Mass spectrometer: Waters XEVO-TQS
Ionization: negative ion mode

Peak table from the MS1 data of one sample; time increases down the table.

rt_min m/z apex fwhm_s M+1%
6.90 224.364 6.2e6 29 -
6.90 227.054 5.5e6 31 -
6.90 247.481 5.3e6 39 -
6.90 247.417 4.9e6 27 -
6.93 224.556 7.9e6 65 -
6.93 226.670 6.8e6 31 -
6.93 226.862 6.0e6 55 -
6.93 226.477 5.8e6 33 -
6.93 248.186 5.2e6 24 -
6.97 180.499 8.7e6 59 -
6.97 225.069 7.5e6 69 -
6.97 226.349 4.7e6 16 -
6.97 227.118 4.4e6 39 -
7.00 250.171 1.4e7 8 -
7.00 250.107 1.4e7 6 -
7.00 250.235 1.2e7 6 -
7.00 250.299 1.2e7 6 -
7.00 249.914 1.2e7 10 -
7.00 249.786 1.1e7 10 -
7.00 249.850 1.1e7 14 -
7.00 353.391 1.0e7 20 -
7.00 352.879 9.8e6 10 -
7.00 249.978 9.7e6 18 -
7.00 249.722 9.1e6 10 -
7.00 353.455 8.4e6 14 -
7.00 352.751 6.0e6 14 -
7.00 352.815 6.0e6 12 -
7.00 249.658 5.5e6 22 -
7.04 181.203 9.9e6 27 -
7.04 324.321 5.7e6 29 -
7.04 324.257 5.6e6 14 -
7.04 224.428 5.6e6 29 -
7.04 61.573 4.7e6 33 -
7.04 276.745 4.1e6 12 -
7.07 178.386 1.1e7 31 -
7.07 224.684 6.7e6 33 -
7.07 226.413 6.4e6 27 -
7.07 180.435 6.3e6 39 -
7.07 132.277 6.2e6 31 -
7.07 180.371 5.3e6 20 -
7.07 134.262 4.7e6 29 -
7.10 224.813 8.7e6 12 -
7.10 224.492 7.1e6 63 -
7.10 322.592 5.9e6 16 -
7.10 133.365 5.9e6 29 -
7.10 278.922 5.7e6 18 -
7.10 276.681 5.2e6 14 -
7.10 179.346 4.9e6 29 -
7.10 276.617 4.9e6 14 -
7.10 278.730 4.8e6 18 -
7.10 157.317 4.7e6 35 -
7.10 322.656 4.0e6 12 -
7.10 322.784 3.8e6 18 -
7.10 322.912 3.4e6 12 -
7.14 236.403 1.1e7 77 -
7.14 181.011 9.1e6 61 -
7.14 324.385 6.3e6 24 -
7.14 276.553 4.7e6 14 -
7.17 231.280 8.8e6 63 -
7.21 332.517 7.0e6 49 -
7.21 276.809 4.3e6 14 -
7.24 161.992 1.1e7 29 -
7.24 161.799 9.6e6 31 -
7.24 310.362 8.7e6 49 -
7.24 261.441 6.9e6 27 -
7.24 332.773 6.8e6 47 -
7.24 332.325 6.7e6 45 -
7.24 332.837 6.6e6 49 -
7.24 262.785 6.5e6 31 -
7.24 262.721 6.3e6 33 -
7.24 260.480 6.1e6 24 -
7.24 235.378 5.4e6 14 -
7.27 159.494 1.4e7 39 -
7.27 259.712 1.4e7 31 -
7.27 259.456 1.2e7 27 -
7.27 259.392 1.1e7 27 -
7.27 161.671 1.1e7 29 -
7.27 159.430 1.0e7 57 -
7.27 160.262 9.5e6 55 -
7.27 259.328 9.3e6 47 -
7.27 330.724 7.5e6 43 -
7.27 159.366 7.5e6 67 -
7.27 162.248 7.2e6 33 -
7.27 261.569 6.5e6 20 -
7.27 330.596 6.5e6 53 -
7.27 261.697 6.3e6 16 -
7.27 330.468 6.1e6 49 -
7.27 334.758 6.1e6 63 -
7.27 410.633 5.9e6 22 -
7.27 187.031 5.6e6 10 -
7.31 160.134 1.3e7 43 -
7.31 259.840 1.3e7 43 -
7.31 161.927 1.2e7 31 -
7.31 161.735 1.1e7 29 -
7.31 162.056 1.0e7 37 -
7.31 161.543 9.9e6 31 -
7.31 161.479 8.7e6 35 -
7.31 263.042 6.7e6 33 -
7.31 331.044 6.6e6 18 -
7.31 260.416 6.6e6 39 -
7.31 261.185 6.5e6 22 -
7.31 410.505 6.4e6 24 -
7.31 186.711 6.1e6 16 -
7.31 261.889 6.0e6 16 -
7.31 410.761 5.9e6 24 -
7.31 187.223 5.7e6 10 -
7.31 261.505 5.6e6 22 -
7.31 262.081 5.2e6 14 -
7.31 410.569 5.1e6 12 -
7.31 335.014 5.0e6 18 -
7.31 263.298 4.5e6 22 -
7.31 186.582 4.0e6 14 -
7.34 260.032 1.1e7 33 -
7.34 260.096 1.1e7 29 -
7.34 161.607 9.8e6 37 -
7.34 260.160 8.9e6 31 -
7.34 332.709 7.5e6 41 -
7.34 161.415 6.8e6 27 -
7.34 260.224 6.5e6 16 -
7.34 332.389 6.3e6 53 -
7.34 332.965 6.2e6 20 -
7.34 330.532 6.2e6 39 -
7.34 260.672 6.0e6 47 -
7.34 259.263 5.9e6 27 -
7.34 186.775 5.8e6 16 -
7.34 186.903 5.6e6 14 -
7.34 260.288 5.4e6 16 -
7.34 262.529 5.2e6 20 -
7.38 259.520 1.4e7 27 -
7.38 161.863 1.3e7 29 -
7.38 259.904 1.3e7 27 -
7.38 162.120 8.9e6 35 -
7.38 162.184 8.6e6 37 -
7.38 410.825 7.1e6 20 -
7.38 330.404 7.0e6 29 -
7.38 261.761 7.0e6 22 -
7.38 258.303 6.6e6 51 -
7.38 260.736 6.5e6 45 -
7.38 330.340 6.5e6 43 -
7.38 260.352 6.5e6 12 -
7.38 410.441 6.1e6 12 -
7.38 330.788 6.0e6 47 -
7.38 263.106 5.9e6 24 -
7.38 332.261 5.7e6 35 -
7.38 261.825 5.0e6 20 -
7.38 334.950 4.9e6 24 -
7.38 411.081 4.9e6 14 -
7.38 330.212 4.8e6 12 -
7.38 161.351 4.2e6 12 -
7.41 235.314 1.1e7 75 -
7.41 261.313 7.3e6 22 -
7.41 260.992 6.8e6 31 -
7.41 262.913 6.6e6 37 -
7.41 260.544 6.5e6 43 -
7.41 410.889 5.0e6 12 -
7.41 410.953 4.7e6 14 -
7.44 330.276 7.1e6 37 -
7.44 260.800 7.1e6 49 -
7.44 262.849 6.4e6 29 -
7.44 262.017 6.0e6 18 -
7.44 262.465 5.8e6 14 -
7.44 261.056 5.7e6 35 -
7.44 334.630 5.2e6 22 -
7.48 259.968 1.3e7 31 -
7.48 160.327 7.6e6 47 -
7.48 261.249 7.2e6 35 -
7.48 330.660 7.1e6 43 -
7.48 260.928 7.0e6 29 -
7.48 332.645 6.9e6 51 -
7.48 261.377 6.5e6 22 -
7.48 260.864 6.4e6 31 -
7.48 263.234 6.1e6 20 -
7.48 262.657 5.8e6 31 -
7.48 261.633 5.8e6 20 -
7.48 334.438 5.6e6 22 -
7.51 310.426 1.2e7 53 -
7.51 233.329 1.1e7 80 -
7.51 261.120 6.2e6 18 -
7.51 280.715 4.8e6 8 -
7.51 313.499 4.6e6 33 -
7.55 330.916 7.9e6 37 -
7.55 332.453 7.3e6 49 -
7.55 260.608 6.7e6 39 -
7.55 334.374 6.4e6 41 -
7.55 262.977 6.0e6 39 -
7.55 334.566 4.7e6 33 -
7.58 258.239 1.1e7 45 -
7.58 234.162 7.8e6 57 -
7.58 330.852 7.4e6 53 -
7.58 236.211 5.6e6 35 -
7.58 168.395 5.3e6 16 -
7.58 334.886 5.0e6 33 -
7.58 262.593 4.9e6 41 -
7.61 231.216 1.4e7 82 -
7.61 276.681 6.8e6 43 -
7.61 146.942 5.9e6 43 -
7.65 332.581 6.1e6 51 -
7.68 236.339 1.3e7 61 -
7.68 233.393 6.2e6 82 -
7.68 254.333 5.7e6 18 -
7.72 237.107 1.2e7 82 -
7.72 253.244 9.0e6 63 -
7.72 232.177 8.2e6 63 -
7.75 253.308 1.3e7 86 -
7.75 276.617 6.9e6 35 -
7.75 135.415 5.4e6 14 -
7.75 122.094 4.6e6 22 -
7.78 134.262 4.9e6 20 -
7.78 147.262 4.3e6 27 -
7.82 279.178 7.8e6 16 -
7.82 276.489 6.3e6 39 -
7.82 121.710 4.8e6 22 -
7.85 237.171 9.8e6 71 -
7.85 279.050 8.9e6 18 -
7.85 237.235 7.5e6 65 -
7.85 121.902 4.8e6 18 -
7.88 278.922 9.1e6 45 -
7.88 278.346 6.1e6 24 -
7.88 158.341 5.9e6 31 -
7.92 279.114 7.7e6 31 -
7.92 322.464 5.7e6 29 -
7.92 322.528 5.5e6 18 -
7.95 347.884 5.2e6 10 -
7.99 324.449 1.1e7 51 -
7.99 278.410 8.0e6 35 -
7.99 277.129 6.9e6 27 -
7.99 133.365 5.9e6 18 -
8.02 347.692 5.6e6 14 -
8.09 254.269 1.3e7 47 -
8.09 324.385 1.3e7 31 -
8.09 324.321 1.1e7 41 -
8.09 322.656 1.1e7 35 -
8.09 276.745 9.9e6 35 -
8.09 324.257 9.8e6 33 -
8.09 278.730 9.6e6 43 -
8.09 278.858 9.3e6 55 -
8.09 276.937 8.8e6 59 -
8.09 278.986 8.6e6 49 -
8.09 278.602 8.4e6 75 -
8.09 276.873 8.2e6 67 -
8.12 476.132 1.4e7 12 -
8.12 476.453 1.1e7 12 -
8.12 278.474 7.7e6 45 -
8.12 283.468 6.0e6 18 -
8.16 247.417 1.2e7 31 -
8.16 278.666 8.1e6 39 -
8.16 227.182 7.0e6 27 -
8.19 278.794 8.7e6 65 -
8.19 276.553 7.0e6 45 -
8.22 225.197 1.1e7 82 -
8.22 248.186 1.1e7 24 -
8.22 180.307 8.1e6 24 -
8.22 249.914 7.1e6 16 -
8.26 180.371 1.4e7 33 -
8.26 247.353 9.6e6 27 -
8.26 248.250 9.4e6 31 -
8.29 247.673 1.4e7 86 -
8.29 181.331 1.3e7 24 -
8.29 226.542 1.1e7 27 -
8.33 179.410 1.4e7 24 -
8.33 146.942 1.4e7 73 -
8.33 224.556 1.3e7 90 -
8.33 248.057 1.3e7 77 -
8.33 147.198 1.2e7 16 -
8.33 248.121 1.2e7 24 -
8.33 227.118 8.4e6 37 -
8.33 249.658 8.0e6 24 -
8.36 169.612 1.3e7 47 -
8.39 247.993 1.4e7 65 -
8.39 146.686 1.2e7 18 -
8.39 147.134 1.2e7 18 -
8.39 213.350 1.2e7 71 -
8.39 157.317 1.1e7 80 -
8.39 146.558 9.9e6 12 -
8.39 169.676 9.2e6 12 -
8.39 313.564 8.6e6 10 -
8.39 227.054 8.3e6 14 -
8.43 158.341 1.3e7 18 -
8.43 168.331 1.2e7 12 -
8.43 146.750 1.2e7 14 -
8.43 226.734 8.6e6 47 -
8.43 169.740 8.3e6 14 -
8.46 159.558 1.4e7 73 -
8.46 146.814 1.4e7 65 -
8.46 61.381 1.3e7 8 -
8.46 178.321 1.3e7 67 -
8.46 147.006 1.2e7 73 -
8.46 396.547 9.2e6 10 -
8.50 226.606 1.0e7 82 -
8.50 393.281 1.0e7 29 -
8.50 393.089 8.9e6 51 -
8.53 224.620 1.3e7 88 -
8.53 247.481 1.2e7 67 -
8.53 226.862 1.2e7 86 -
8.53 224.428 1.2e7 80 -
8.53 226.670 1.2e7 82 -
8.53 226.990 1.1e7 45 -
8.56 213.286 1.3e7 69 -
8.60 225.133 1.1e7 90 -
8.60 226.926 1.1e7 86 -
8.60 224.300 8.3e6 12 -
8.67 410.633 1.3e7 51 -
8.67 410.505 1.3e7 49 -
8.67 410.697 1.1e7 49 -
8.70 395.778 1.3e7 51 -
8.70 395.650 1.1e7 33 -
8.70 392.961 9.8e6 33 -
8.70 226.542 8.6e6 29 -
8.70 278.794 8.0e6 14 -
8.73 409.672 1.3e7 45 -
8.77 396.098 1.4e7 51 -
8.77 396.611 1.1e7 29 -
8.77 392.833 1.0e7 31 -
8.77 396.739 9.4e6 24 -
8.77 146.558 8.7e6 29 -
8.77 353.199 8.6e6 14 -
8.77 126.961 8.6e6 27 -
8.80 213.094 1.4e7 69 -
8.80 213.158 1.3e7 69 -
8.80 212.518 1.0e7 16 -
8.80 645.540 9.8e6 33 -
8.80 424.143 8.7e6 35 -
8.84 247.929 1.4e7 75 -
8.84 146.750 1.1e7 33 -
8.84 181.331 7.3e6 24 -
8.87 212.966 1.4e7 71 -
8.87 310.490 1.3e7 41 -
8.87 298.452 1.3e7 33 -
8.87 396.290 1.3e7 51 -
8.87 212.646 1.2e7 69 -
8.87 179.346 1.1e7 39 -
8.87 147.134 1.1e7 31 -
8.87 341.545 1.0e7 33 -
8.87 61.317 1.0e7 18 -
8.87 423.759 8.9e6 22 -
8.87 126.705 8.5e6 24 -
8.87 226.477 8.0e6 22 -
8.87 249.914 7.4e6 18 -
8.90 212.774 1.3e7 69 -
8.90 298.644 1.1e7 27 -
8.90 645.348 1.1e7 31 -
8.90 396.419 1.1e7 31 -
8.90 393.217 9.1e6 29 -
8.90 341.737 8.4e6 18 -
8.90 324.385 8.2e6 16 -
8.94 247.801 1.4e7 67 -
8.94 396.355 1.4e7 47 -
8.94 396.226 1.4e7 51 -
8.94 327.715 1.2e7 31 -
8.94 424.271 1.1e7 27 -
8.94 393.153 9.4e6 24 -
8.94 249.722 8.7e6 10 -
8.94 169.932 8.1e6 22 -
8.97 247.865 1.4e7 67 -
8.97 395.970 1.3e7 47 -
8.97 247.545 1.3e7 75 -
8.97 313.564 1.3e7 33 -
8.97 298.580 1.3e7 29 -
8.97 313.628 1.2e7 29 -
8.97 410.569 1.1e7 47 -
8.97 424.015 9.5e6 29 -
8.97 158.341 7.9e6 39 -
8.97 341.673 7.9e6 12 -
8.97 645.476 7.9e6 14 -
9.01 249.850 1.4e7 12 -
9.01 224.492 1.2e7 86 -
9.01 396.675 1.1e7 29 -
9.01 168.331 1.1e7 24 -
9.01 226.798 1.1e7 77 -
9.01 341.609 1.0e7 31 -
9.01 690.995 9.3e6 20 -
9.01 393.409 8.9e6 18 -
9.01 424.207 8.8e6 10 -
9.04 341.417 1.4e7 41 -
9.04 396.483 1.3e7 35 -
9.04 691.443 1.3e7 33 -
9.04 227.118 1.0e7 41 -
9.04 692.276 9.6e6 29 -
9.04 338.536 9.4e6 24 -
9.04 247.353 9.0e6 20 -
9.04 424.399 9.0e6 18 -
9.04 323.168 9.0e6 43 -
9.04 169.740 8.6e6 27 -
9.04 248.250 8.5e6 16 -
9.04 322.912 8.5e6 20 -
9.04 224.364 8.4e6 16 -
9.04 322.720 8.2e6 20 -
9.04 310.426 8.0e6 14 -
9.07 224.877 1.3e7 84 -
9.07 225.069 1.3e7 88 -
9.07 224.941 1.3e7 84 -
9.07 298.516 1.3e7 33 -
9.07 395.906 1.3e7 51 -
9.07 327.650 1.2e7 33 -
9.07 395.714 1.2e7 47 -
9.07 247.417 1.2e7 22 -
9.07 396.547 1.2e7 27 -
9.07 691.251 1.0e7 35 -
9.07 691.891 1.0e7 31 -
9.07 324.449 1.0e7 16 -
